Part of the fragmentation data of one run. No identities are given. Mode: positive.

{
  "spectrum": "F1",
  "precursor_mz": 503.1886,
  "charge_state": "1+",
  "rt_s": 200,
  "mz_values": [70.922, 96.081, 114.091, 189.052, 205.046, 261.073, 276.096, 277.101, 301.749, 446.442, 503.182],
  "intensity_values": [3, 3, 4, 15, 6, 12, 100, 6, 3, 3, 5]
}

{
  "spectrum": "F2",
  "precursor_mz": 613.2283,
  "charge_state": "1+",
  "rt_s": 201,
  "mz_values": [64.893, 103.054, 123.044, 131.049, 137.060, 151.039, 161.060, 163.074, 165.054, 167.070, 175.075, 181.049, 191.070, 192.074, 193.049, 207.064, 208.073, 209.079],
  "intensity_values": [16, 3, 3, 19, 40, 58, 3, 16, 7, 18, 8, 53, 100, 4, 4, 5, 11, 3]
}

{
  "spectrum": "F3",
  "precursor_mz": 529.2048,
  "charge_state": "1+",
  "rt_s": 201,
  "mz_values": [63.941, 63.944, 114.091, 407.140, 409.124, 421.124, 423.140, 424.148, 424.198, 425.154, 435.139, 436.147, 439.136, 453.149, 454.159, 455.163, 529.203],
  "intensity_values": [19, 33, 3, 4, 5, 16, 5, 27, 3, 17, 4, 32, 57, 16, 100, 12, 50]
}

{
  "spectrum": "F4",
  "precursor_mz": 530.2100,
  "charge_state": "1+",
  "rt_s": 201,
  "mz_values": [114.091, 189.052, 237.863, 345.209, 421.123, 424.147, 425.150, 435.141, 436.148, 437.151, 439.134, 440.138, 453.151, 454.159, 455.165, 456.172, 474.479, 530.204],
  "intensity_values": [6, 7, 6, 6, 10, 23, 14, 8, 31, 10, 56, 31, 9, 100, 52, 7, 6, 12]
}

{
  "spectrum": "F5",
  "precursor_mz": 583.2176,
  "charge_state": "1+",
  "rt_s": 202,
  "mz_values": [89.060, 131.049, 137.060, 151.039, 163.075, 167.069, 173.059, 175.075, 178.062, 181.049, 184.002, 191.070, 203.069, 233.081],
  "intensity_values": [11, 23, 48, 89, 19, 5, 5, 5, 3, 23, 3, 100, 4, 3]
}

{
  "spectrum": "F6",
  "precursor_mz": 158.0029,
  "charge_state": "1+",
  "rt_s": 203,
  "mz_values": [55.935, 72.938, 74.938, 78.997, 88.969, 90.948, 97.008, 106.992, 107.951, 115.964, 117.959, 125.003, 128.951, 135.945, 146.961, 153.956],
  "intensity_values": [19, 4, 5, 19, 3, 5, 31, 93, 4, 12, 6, 100, 25, 13, 7, 5]
}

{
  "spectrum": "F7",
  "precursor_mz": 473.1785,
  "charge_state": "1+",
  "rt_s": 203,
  "mz_values": [189.052, 261.072, 276.096, 277.101, 473.180],
  "intensity_values": [15, 12, 100, 8, 7]
}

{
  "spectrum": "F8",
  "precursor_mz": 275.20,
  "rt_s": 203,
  "mz_values": [67.055, 69.070, 79.055, 81.070, 91.055, 93.070, 95.086, 105.070, 107.086, 109.101, 119.086, 121.101, 131.086, 133.101, 145.101, 147.116, 159.117, 275.200],
  "intensity_values": [27, 28, 24, 33, 52, 36, 37, 77, 44, 23, 64, 25, 24, 95, 40, 64, 32, 100]
}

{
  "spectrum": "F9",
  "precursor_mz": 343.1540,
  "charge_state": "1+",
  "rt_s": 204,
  "mz_values": [105.070, 131.049, 133.065, 137.060, 161.059, 163.075, 175.075, 233.095, 237.090, 261.090, 265.086, 265.122, 267.102, 278.092, 284.104, 293.117, 297.112, 311.127],
  "intensity_values": [8, 12, 14, 20, 100, 19, 41, 15, 12, 20, 61, 11, 12, 15, 9, 39, 23, 66]
}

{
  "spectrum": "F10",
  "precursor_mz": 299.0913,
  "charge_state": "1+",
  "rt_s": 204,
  "mz_values": [65.080, 107.049, 193.050, 194.053, 299.091],
  "intensity_values": [6, 100, 59, 3, 36]
}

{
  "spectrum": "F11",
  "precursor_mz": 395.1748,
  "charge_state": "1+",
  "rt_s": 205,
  "mz_values": [65.015, 96.081, 98.097, 182.154, 311.117, 312.120, 395.174],
  "intensity_values": [5, 3, 100, 17, 51, 4, 4]
}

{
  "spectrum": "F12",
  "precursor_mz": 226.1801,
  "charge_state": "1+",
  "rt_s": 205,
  "mz_values": [55.055, 57.071, 67.055, 69.070, 81.070, 83.086, 93.070, 95.086, 97.065, 97.101, 107.086, 111.081, 121.101, 124.112, 163.148, 180.175, 181.158, 226.180],
  "intensity_values": [20, 18, 23, 34, 68, 75, 29, 50, 22, 48, 47, 17, 46, 15, 51, 100, 17, 33]
}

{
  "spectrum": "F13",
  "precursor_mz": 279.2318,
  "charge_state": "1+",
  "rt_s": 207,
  "mz_values": [67.055, 69.070, 79.055, 81.070, 83.086, 93.070, 95.086, 107.086, 109.101, 121.101, 123.117, 133.101, 135.117, 137.132, 147.117, 149.023, 149.132, 261.220],
  "intensity_values": [72, 35, 16, 100, 17, 31, 95, 24, 51, 31, 20, 13, 23, 12, 14, 36, 13, 15]
}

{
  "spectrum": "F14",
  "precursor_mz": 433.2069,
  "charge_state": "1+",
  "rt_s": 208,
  "mz_values": [55.055, 83.050, 101.060, 111.044, 127.075, 129.055, 155.070, 156.073, 173.081, 217.107],
  "intensity_values": [6, 10, 3, 22, 7, 3, 100, 4, 20, 8]
}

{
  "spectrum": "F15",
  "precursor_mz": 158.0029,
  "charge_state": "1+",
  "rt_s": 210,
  "mz_values": [55.935, 72.938, 74.938, 78.998, 90.948, 97.008, 106.992, 107.951, 115.964, 117.960, 125.003, 128.951, 135.945, 146.961, 153.956],
  "intensity_values": [19, 3, 4, 20, 4, 31, 98, 4, 12, 4, 100, 23, 11, 7, 4]
}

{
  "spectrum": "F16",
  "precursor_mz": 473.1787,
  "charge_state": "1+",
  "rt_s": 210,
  "mz_values": [114.091, 189.052, 189.163, 247.092, 261.073, 276.096, 277.100, 473.180],
  "intensity_values": [4, 13, 4, 4, 13, 100, 11, 12]
}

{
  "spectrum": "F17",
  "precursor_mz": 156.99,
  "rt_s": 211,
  "mz_values": [53.940, 61.011, 72.938, 74.938, 78.997, 92.948, 97.008, 106.992, 110.071, 113.964, 114.965, 115.964, 116.005, 125.002, 126.955, 133.950, 133.974],
  "intensity_values": [5, 4, 4, 24, 17, 9, 30, 89, 4, 4, 3, 76, 3, 100, 8, 4, 14]
}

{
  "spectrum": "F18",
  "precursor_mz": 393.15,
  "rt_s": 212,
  "mz_values": [57.070, 77.022, 107.852, 114.091, 149.023, 150.027, 189.052, 261.072, 276.096, 277.100, 360.062, 375.086, 393.152],
  "intensity_values": [4, 3, 3, 5, 56, 27, 6, 5, 100, 6, 7, 4, 6]
}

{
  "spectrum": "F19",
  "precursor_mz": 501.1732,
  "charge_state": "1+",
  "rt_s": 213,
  "mz_values": [189.052, 231.062, 261.073, 275.088, 276.096, 277.099],
  "intensity_values": [24, 5, 18, 4, 100, 11]
}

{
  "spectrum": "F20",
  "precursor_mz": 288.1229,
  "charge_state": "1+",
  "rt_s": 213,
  "mz_values": [210.091, 211.097, 224.070, 238.086, 239.094, 240.065, 240.098, 242.117, 244.096, 255.089, 270.112, 272.091],
  "intensity_values": [59, 10, 14, 22, 100, 30, 12, 9, 5, 20, 37, 7]
}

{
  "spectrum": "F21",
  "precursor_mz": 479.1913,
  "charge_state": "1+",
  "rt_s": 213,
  "mz_values": [105.070, 133.065, 150.067, 161.060, 165.091, 181.049, 193.086, 194.089, 208.073],
  "intensity_values": [13, 26, 4, 42, 10, 10, 100, 5, 7]
}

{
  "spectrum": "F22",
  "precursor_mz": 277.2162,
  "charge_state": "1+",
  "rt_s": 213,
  "mz_values": [55.055, 67.055, 69.070, 71.086, 79.055, 81.070, 83.086, 91.055, 93.070, 95.086, 107.086, 109.101, 111.081, 119.086, 121.101, 133.101, 135.117, 277.215],
  "intensity_values": [33, 60, 30, 28, 48, 64, 25, 27, 100, 50, 75, 27, 26, 28, 50, 26, 50, 58]
}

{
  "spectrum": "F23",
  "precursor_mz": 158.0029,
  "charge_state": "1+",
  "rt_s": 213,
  "mz_values": [55.935, 72.938, 74.938, 78.997, 88.969, 90.948, 97.008, 106.992, 107.951, 115.964, 117.960, 125.003, 128.951, 135.945, 146.961, 153.956],
  "intensity_values": [19, 3, 5, 20, 3, 4, 32, 99, 3, 13, 5, 100, 24, 11, 6, 4]
}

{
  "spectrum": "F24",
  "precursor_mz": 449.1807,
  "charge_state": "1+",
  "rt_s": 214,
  "mz_values": [64.942, 105.070, 133.065, 150.067, 151.039, 161.060, 165.091, 193.086, 194.089],
  "intensity_values": [4, 11, 20, 6, 10, 41, 8, 100, 7]
}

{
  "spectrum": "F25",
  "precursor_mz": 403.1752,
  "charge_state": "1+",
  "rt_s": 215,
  "mz_values": [107.049, 129.070, 131.085, 137.060, 157.065, 161.060, 161.096, 167.070, 174.067, 181.086, 189.091, 251.070, 251.107, 255.101, 283.096, 283.132, 297.112, 315.122],
  "intensity_values": [40, 24, 20, 18, 48, 33, 23, 92, 18, 63, 100, 22, 17, 22, 31, 31, 15, 35]
}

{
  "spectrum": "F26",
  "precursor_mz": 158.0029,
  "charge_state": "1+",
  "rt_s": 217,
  "mz_values": [55.935, 72.938, 74.938, 78.998, 88.969, 90.948, 97.008, 106.992, 107.951, 114.972, 115.964, 117.960, 125.003, 128.951, 135.945, 146.961, 153.956],
  "intensity_values": [19, 3, 5, 19, 3, 4, 31, 98, 4, 3, 13, 5, 100, 25, 13, 8, 3]
}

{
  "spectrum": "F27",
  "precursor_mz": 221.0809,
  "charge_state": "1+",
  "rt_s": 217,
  "mz_values": [95.086, 101.950, 109.101, 119.086, 147.117, 150.067, 174.985, 178.062, 206.057, 207.060, 221.080],
  "intensity_values": [3, 2, 3, 3, 2, 8, 9, 19, 60, 4, 100]
}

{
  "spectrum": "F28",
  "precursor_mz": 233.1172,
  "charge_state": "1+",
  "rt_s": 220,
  "mz_values": [69.034, 95.013, 95.086, 121.065, 137.096, 145.101, 147.081, 149.060, 159.080, 159.117, 161.095, 173.096, 187.111, 189.091, 197.096, 205.122, 215.106, 233.117],
  "intensity_values": [9, 11, 6, 7, 9, 9, 10, 6, 7, 20, 12, 13, 16, 7, 6, 17, 14, 100]
}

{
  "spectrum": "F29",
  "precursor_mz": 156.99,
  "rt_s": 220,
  "mz_values": [53.940, 61.011, 72.938, 74.938, 78.997, 92.948, 97.008, 106.992, 110.072, 113.964, 115.964, 125.003, 126.955, 133.950, 133.975],
  "intensity_values": [5, 4, 4, 29, 17, 9, 33, 87, 3, 3, 89, 100, 7, 3, 15]
}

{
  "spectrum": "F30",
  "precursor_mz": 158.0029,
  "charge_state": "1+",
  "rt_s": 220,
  "mz_values": [55.935, 72.938, 74.938, 78.997, 88.969, 90.948, 97.008, 106.992, 107.951, 115.964, 117.960, 125.003, 128.951, 135.945, 146.961, 153.956],
  "intensity_values": [19, 3, 5, 19, 4, 4, 30, 100, 3, 14, 6, 92, 22, 10, 6, 4]
}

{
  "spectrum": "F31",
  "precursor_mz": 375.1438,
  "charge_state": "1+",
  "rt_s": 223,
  "mz_values": [64.956, 151.075, 175.075, 179.070, 181.086, 195.065, 296.104, 297.110, 298.119, 299.092, 311.091, 324.099, 326.114, 327.087, 329.138, 342.109, 357.133, 358.136],
  "intensity_values": [14, 58, 9, 12, 18, 16, 17, 8, 11, 12, 18, 13, 35, 29, 9, 52, 100, 10]
}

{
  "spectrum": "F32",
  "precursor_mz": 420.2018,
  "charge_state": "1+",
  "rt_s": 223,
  "mz_values": [114.091, 151.074, 158.104, 179.069, 204.078, 326.116, 342.110, 357.133, 358.137],
  "intensity_values": [3, 24, 3, 3, 4, 6, 17, 100, 5]
}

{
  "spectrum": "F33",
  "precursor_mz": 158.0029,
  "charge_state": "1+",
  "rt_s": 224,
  "mz_values": [55.935, 74.938, 78.997, 88.969, 90.948, 97.008, 106.992, 107.951, 115.964, 117.960, 125.003, 128.951, 135.945, 146.961],
  "intensity_values": [18, 4, 20, 3, 4, 29, 100, 3, 13, 5, 94, 22, 11, 5]
}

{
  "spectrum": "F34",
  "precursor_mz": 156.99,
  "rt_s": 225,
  "mz_values": [53.940, 61.011, 72.938, 74.938, 78.997, 92.948, 97.008, 106.992, 110.071, 115.964, 125.003, 126.955, 133.950, 133.975],
  "intensity_values": [5, 3, 3, 25, 18, 7, 31, 92, 3, 83, 100, 7, 4, 15]
}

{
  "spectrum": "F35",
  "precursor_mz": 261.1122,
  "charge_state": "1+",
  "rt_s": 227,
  "mz_values": [57.071, 123.023, 135.023, 141.070, 153.034, 159.080, 169.065, 170.072, 174.067, 175.076, 186.067, 189.091, 192.962, 201.091, 202.095, 219.102, 231.117, 249.127],
  "intensity_values": [12, 23, 46, 11, 18, 11, 11, 7, 8, 4, 13, 45, 9, 100, 9, 55, 6, 22]
}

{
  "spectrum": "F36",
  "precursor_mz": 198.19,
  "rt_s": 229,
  "mz_values": [165.054, 166.058],
  "intensity_values": [100, 31]
}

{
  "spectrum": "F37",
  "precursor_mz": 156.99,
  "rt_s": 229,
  "mz_values": [53.940, 61.011, 72.938, 74.938, 78.998, 92.949, 97.008, 106.992, 110.072, 113.964, 114.966, 115.964, 125.003, 126.955, 129.070, 133.950, 133.975],
  "intensity_values": [6, 3, 4, 29, 18, 9, 34, 91, 4, 4, 3, 94, 100, 6, 4, 4, 16]
}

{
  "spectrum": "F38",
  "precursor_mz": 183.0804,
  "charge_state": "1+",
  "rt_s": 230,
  "mz_values": [55.019, 115.054, 141.070, 153.070, 154.077, 155.085, 156.089, 165.070, 166.073, 183.080],
  "intensity_values": [6, 2, 3, 10, 3, 62, 16, 18, 5, 100]
}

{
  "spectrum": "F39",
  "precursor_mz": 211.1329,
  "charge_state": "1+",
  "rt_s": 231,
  "mz_values": [55.055, 67.055, 79.055, 81.034, 81.070, 83.050, 83.086, 91.055, 93.070, 95.050, 95.086, 105.070, 119.086, 131.086, 133.101, 147.117, 157.101, 193.122],
  "intensity_values": [26, 24, 20, 100, 34, 42, 35, 22, 15, 31, 16, 23, 20, 13, 16, 16, 17, 14]
}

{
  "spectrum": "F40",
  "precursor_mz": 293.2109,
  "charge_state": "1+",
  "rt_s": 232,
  "mz_values": [55.055, 67.055, 71.086, 81.070, 91.055, 93.070, 95.049, 95.086, 99.081, 107.086, 109.102, 119.086, 149.096, 151.112, 163.112, 247.096, 275.200, 293.211],
  "intensity_values": [20, 26, 30, 32, 17, 19, 90, 38, 15, 17, 17, 16, 21, 95, 35, 31, 17, 100]
}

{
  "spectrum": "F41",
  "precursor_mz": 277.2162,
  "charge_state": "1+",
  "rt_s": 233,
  "mz_values": [55.019, 55.055, 67.055, 69.070, 79.055, 81.070, 93.070, 95.086, 105.070, 107.086, 111.081, 121.101, 133.101, 135.117, 147.116, 149.132, 262.047, 277.216],
  "intensity_values": [44, 37, 47, 39, 39, 80, 81, 53, 32, 59, 100, 72, 51, 51, 29, 36, 35, 37]
}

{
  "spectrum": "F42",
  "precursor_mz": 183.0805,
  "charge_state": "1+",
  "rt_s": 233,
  "mz_values": [55.019, 113.964, 141.070, 153.070, 154.078, 155.085, 155.975, 156.088, 165.070, 183.080],
  "intensity_values": [5, 6, 3, 9, 2, 61, 2, 3, 15, 100]
}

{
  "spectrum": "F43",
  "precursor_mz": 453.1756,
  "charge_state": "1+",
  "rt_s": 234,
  "mz_values": [55.055, 63.943, 83.050, 111.044, 127.075, 133.028, 149.023, 155.070, 156.073, 193.049, 194.053, 237.076, 255.086, 281.102, 409.150],
  "intensity_values": [8, 4, 18, 22, 9, 3, 30, 96, 4, 100, 6, 35, 15, 24, 4]
}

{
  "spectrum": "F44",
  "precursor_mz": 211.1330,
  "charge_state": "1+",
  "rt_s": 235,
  "mz_values": [55.055, 67.055, 79.055, 81.034, 81.070, 83.050, 83.086, 91.055, 93.070, 95.050, 95.086, 105.070, 119.086, 131.086, 133.101, 147.117, 157.101, 193.122],
  "intensity_values": [29, 26, 20, 100, 38, 48, 45, 25, 18, 41, 23, 25, 27, 14, 16, 17, 20, 17]
}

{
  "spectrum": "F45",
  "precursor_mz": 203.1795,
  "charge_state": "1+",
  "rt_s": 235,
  "mz_values": [81.070, 84.960, 91.055, 93.070, 95.086, 105.070, 107.086, 109.101, 119.086, 121.101, 123.117, 133.101, 147.117, 161.132, 162.973, 175.148, 180.984, 203.179],
  "intensity_values": [26, 48, 14, 17, 58, 31, 30, 49, 52, 16, 13, 33, 60, 27, 11, 18, 10, 100]
}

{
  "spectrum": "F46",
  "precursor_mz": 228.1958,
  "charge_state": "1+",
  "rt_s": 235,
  "mz_values": [55.055, 67.055, 69.070, 81.070, 83.086, 93.070, 95.086, 97.065, 97.101, 107.086, 109.102, 119.086, 123.117, 133.101, 142.950, 147.117, 175.148, 210.185],
  "intensity_values": [15, 31, 21, 48, 36, 7, 100, 5, 25, 4, 53, 11, 8, 12, 8, 10, 21, 8]
}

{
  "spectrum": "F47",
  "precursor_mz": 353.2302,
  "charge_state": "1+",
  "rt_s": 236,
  "mz_values": [80.039, 95.086, 99.028, 109.102, 137.095, 199.115, 215.085, 217.099, 233.097, 238.025, 273.156, 335.178, 353.229],
  "intensity_values": [3, 3, 3, 2, 3, 3, 6, 4, 4, 3, 3, 5, 100]
}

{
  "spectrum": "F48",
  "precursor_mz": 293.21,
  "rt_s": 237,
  "mz_values": [67.055, 71.086, 79.055, 81.070, 91.055, 93.070, 95.050, 95.086, 99.081, 105.070, 107.086, 109.101, 119.086, 133.101, 151.112, 247.096, 275.199, 293.210],
  "intensity_values": [19, 24, 11, 23, 13, 18, 33, 39, 16, 13, 12, 13, 16, 15, 100, 25, 11, 55]
}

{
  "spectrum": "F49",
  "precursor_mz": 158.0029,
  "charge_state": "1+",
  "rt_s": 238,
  "mz_values": [55.935, 57.071, 74.938, 78.997, 90.948, 95.049, 97.008, 102.092, 106.992, 107.951, 114.972, 115.964, 117.960, 125.003, 128.951, 135.945, 146.961, 153.956],
  "intensity_values": [16, 3, 6, 20, 3, 4, 26, 10, 100, 3, 3, 16, 7, 88, 19, 10, 5, 3]
}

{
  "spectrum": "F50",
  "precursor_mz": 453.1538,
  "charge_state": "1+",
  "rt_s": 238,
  "mz_values": [155.070, 191.070, 193.049, 203.070, 205.086, 216.078, 219.065, 220.073, 221.078, 233.080, 234.088, 235.092, 406.104, 407.110, 420.119, 421.127, 435.142, 453.154],
  "intensity_values": [5, 8, 6, 6, 9, 14, 10, 84, 12, 42, 100, 8, 6, 14, 15, 10, 15, 38]
}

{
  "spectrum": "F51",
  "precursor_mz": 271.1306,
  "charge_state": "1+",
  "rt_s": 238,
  "mz_values": [95.086, 113.964, 177.052, 271.130],
  "intensity_values": [4, 2, 43, 100]
}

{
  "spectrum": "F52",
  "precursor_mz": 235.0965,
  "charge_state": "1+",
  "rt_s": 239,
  "mz_values": [202.062, 220.073, 221.076, 235.096],
  "intensity_values": [21, 94, 8, 100]
}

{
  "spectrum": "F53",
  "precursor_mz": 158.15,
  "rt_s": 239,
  "mz_values": [55.935, 72.938, 76.933, 78.998, 88.969, 90.948, 97.008, 102.092, 106.992, 107.951, 114.972, 117.960, 125.003, 128.951, 135.945, 146.961, 153.956, 158.154],
  "intensity_values": [21, 4, 4, 20, 4, 5, 31, 9, 100, 4, 3, 9, 100, 26, 13, 7, 4, 19]
}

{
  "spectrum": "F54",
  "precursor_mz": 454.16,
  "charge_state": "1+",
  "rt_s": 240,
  "mz_values": [65.027, 114.091, 191.070, 193.049, 203.070, 216.079, 219.065, 220.073, 221.077, 233.080, 234.088, 235.091, 406.103, 407.111, 420.119, 421.125, 435.143, 454.158],
  "intensity_values": [13, 4, 8, 7, 4, 19, 12, 87, 20, 40, 100, 17, 4, 16, 10, 11, 13, 14]
}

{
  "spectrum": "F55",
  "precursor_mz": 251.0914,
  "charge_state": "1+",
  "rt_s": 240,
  "mz_values": [193.049, 208.073, 221.044, 222.047, 236.068, 237.071, 251.091],
  "intensity_values": [5, 12, 39, 6, 100, 22, 81]
}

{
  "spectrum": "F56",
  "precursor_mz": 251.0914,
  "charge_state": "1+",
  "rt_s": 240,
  "mz_values": [193.049, 207.065, 208.073, 221.044, 236.068, 237.071, 251.091],
  "intensity_values": [3, 3, 10, 33, 100, 6, 81]
}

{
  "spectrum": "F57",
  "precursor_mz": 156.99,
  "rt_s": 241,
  "mz_values": [53.940, 72.938, 74.938, 78.998, 92.948, 97.008, 102.092, 106.992, 110.072, 113.963, 114.965, 115.964, 125.003, 126.956, 133.950, 133.974],
  "intensity_values": [4, 4, 29, 18, 9, 33, 3, 88, 4, 3, 3, 98, 100, 7, 4, 16]
}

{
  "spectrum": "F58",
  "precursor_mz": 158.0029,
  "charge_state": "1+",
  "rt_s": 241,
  "mz_values": [55.935, 74.938, 78.997, 90.948, 97.008, 102.092, 106.992, 115.964, 117.960, 125.003, 128.951, 135.945, 146.961],
  "intensity_values": [16, 6, 20, 4, 32, 7, 100, 17, 7, 98, 19, 10, 5]
}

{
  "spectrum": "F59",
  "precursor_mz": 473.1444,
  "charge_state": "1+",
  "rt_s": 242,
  "mz_values": [149.023, 150.026, 175.039, 193.049, 194.052, 219.065, 341.065, 342.068, 359.076, 360.078, 385.091, 386.094, 429.117, 473.145],
  "intensity_values": [100, 5, 17, 52, 4, 5, 54, 7, 32, 4, 57, 7, 26, 5]
}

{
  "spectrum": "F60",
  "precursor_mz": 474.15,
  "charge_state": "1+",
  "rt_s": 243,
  "mz_values": [133.028, 149.023, 150.027, 175.039, 176.042, 193.049, 194.053, 341.065, 342.068, 343.078, 359.076, 360.080, 385.091, 386.095, 429.118, 430.121],
  "intensity_values": [4, 100, 11, 14, 4, 48, 8, 44, 15, 4, 25, 8, 40, 16, 16, 8]
}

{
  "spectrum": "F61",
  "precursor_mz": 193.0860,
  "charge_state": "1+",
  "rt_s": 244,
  "mz_values": [105.070, 107.960, 119.086, 133.065, 135.044, 147.080, 165.091, 175.075, 175.148, 176.079, 193.086],
  "intensity_values": [3, 10, 11, 7, 9, 58, 7, 100, 6, 6, 37]
}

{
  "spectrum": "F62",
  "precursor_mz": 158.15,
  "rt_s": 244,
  "mz_values": [55.935, 72.938, 76.933, 78.997, 88.969, 90.948, 97.008, 102.092, 106.992, 107.951, 117.960, 125.003, 128.951, 135.945, 146.961, 153.956, 158.154],
  "intensity_values": [20, 3, 3, 18, 3, 4, 31, 6, 92, 4, 9, 100, 23, 12, 7, 4, 13]
}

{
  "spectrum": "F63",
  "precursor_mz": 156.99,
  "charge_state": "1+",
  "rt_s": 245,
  "mz_values": [53.940, 61.011, 72.938, 74.938, 78.997, 92.948, 97.008, 106.992, 110.071, 114.966, 115.964, 125.003, 126.955, 133.975],
  "intensity_values": [4, 3, 4, 31, 16, 11, 29, 81, 4, 3, 100, 92, 6, 17]
}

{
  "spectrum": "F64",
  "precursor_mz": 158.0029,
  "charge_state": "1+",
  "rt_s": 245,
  "mz_values": [55.935, 74.938, 78.997, 90.948, 97.008, 102.092, 106.992, 115.964, 117.960, 125.003, 128.951, 135.945, 146.961],
  "intensity_values": [15, 6, 20, 3, 28, 6, 100, 15, 6, 94, 19, 10, 5]
}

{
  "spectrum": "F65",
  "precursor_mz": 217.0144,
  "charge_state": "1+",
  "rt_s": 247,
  "mz_values": [61.011, 139.000, 157.011, 161.096, 174.984],
  "intensity_values": [11, 6, 100, 5, 5]
}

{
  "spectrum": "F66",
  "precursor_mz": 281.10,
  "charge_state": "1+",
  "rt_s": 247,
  "mz_values": [265.073, 266.076, 281.100],
  "intensity_values": [100, 35, 24]
}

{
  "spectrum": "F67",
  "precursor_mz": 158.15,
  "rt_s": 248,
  "mz_values": [55.935, 72.938, 78.997, 88.969, 90.948, 97.008, 102.092, 106.992, 107.951, 117.960, 125.003, 128.951, 135.945, 146.961, 153.956, 158.154],
  "intensity_values": [19, 3, 18, 3, 4, 32, 5, 91, 3, 9, 100, 23, 11, 7, 4, 12]
}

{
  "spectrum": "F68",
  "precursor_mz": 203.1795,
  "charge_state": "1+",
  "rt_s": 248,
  "mz_values": [67.055, 69.070, 81.070, 84.960, 93.070, 95.086, 105.070, 107.086, 109.101, 119.086, 121.101, 123.117, 133.101, 147.117, 161.132, 162.973, 175.148, 203.179],
  "intensity_values": [6, 6, 20, 16, 11, 57, 16, 27, 35, 16, 19, 6, 17, 42, 15, 4, 9, 100]
}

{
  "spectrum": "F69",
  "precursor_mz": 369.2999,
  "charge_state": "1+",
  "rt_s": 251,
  "mz_values": [57.071, 67.055, 69.070, 71.086, 79.055, 81.070, 83.086, 93.070, 95.086, 97.065, 97.101, 107.086, 109.101, 119.086, 121.101, 135.117, 183.174, 333.278],
  "intensity_values": [93, 61, 44, 50, 23, 100, 25, 48, 83, 21, 25, 38, 44, 18, 46, 41, 19, 25]
}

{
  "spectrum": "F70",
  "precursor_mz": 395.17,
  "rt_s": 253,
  "mz_values": [98.097, 182.154, 311.117],
  "intensity_values": [100, 15, 50]
}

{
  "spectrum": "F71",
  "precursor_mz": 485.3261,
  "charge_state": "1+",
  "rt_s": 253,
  "mz_values": [63.955, 63.959, 95.086, 107.086, 119.086, 121.101, 133.101, 147.117, 161.132, 173.133, 175.148, 187.148, 189.164, 205.159, 233.153, 421.309, 439.321, 485.326],
  "intensity_values": [36, 46, 75, 28, 53, 37, 26, 29, 29, 40, 31, 58, 33, 41, 100, 29, 44, 89]
}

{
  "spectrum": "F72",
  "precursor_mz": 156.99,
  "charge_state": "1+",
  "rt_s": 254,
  "mz_values": [53.940, 74.938, 78.998, 92.948, 97.008, 106.992, 110.072, 113.964, 115.964, 125.003, 126.955, 133.975],
  "intensity_values": [3, 33, 16, 9, 28, 84, 4, 3, 100, 94, 5, 18]
}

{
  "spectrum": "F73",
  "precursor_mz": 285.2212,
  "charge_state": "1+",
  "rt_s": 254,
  "mz_values": [69.070, 116.972, 159.117, 171.117, 173.133, 183.117, 211.148, 213.163, 225.165, 227.179, 229.159, 233.900, 238.879, 240.232, 252.187, 267.210, 268.213, 285.221],
  "intensity_values": [7, 17, 9, 9, 8, 16, 32, 8, 9, 19, 19, 22, 16, 20, 28, 100, 9, 77]
}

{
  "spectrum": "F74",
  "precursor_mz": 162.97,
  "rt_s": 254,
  "mz_values": [72.938, 84.960, 102.970, 107.085, 113.964, 121.958, 131.974, 134.979, 162.974],
  "intensity_values": [6, 100, 10, 5, 23, 8, 6, 3, 3]
}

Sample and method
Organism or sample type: Euphorbiaceae
Instrument: Q-Exactive Plus
Preparation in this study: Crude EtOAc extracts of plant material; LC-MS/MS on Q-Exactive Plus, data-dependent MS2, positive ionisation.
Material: plant crude extract
Extract: ethyl acetate
Setting: New Caledonia
Method: Q-Exactive Plus, ddMS2, positive mode
Project: New Caledonian Euphorbiaceae part2
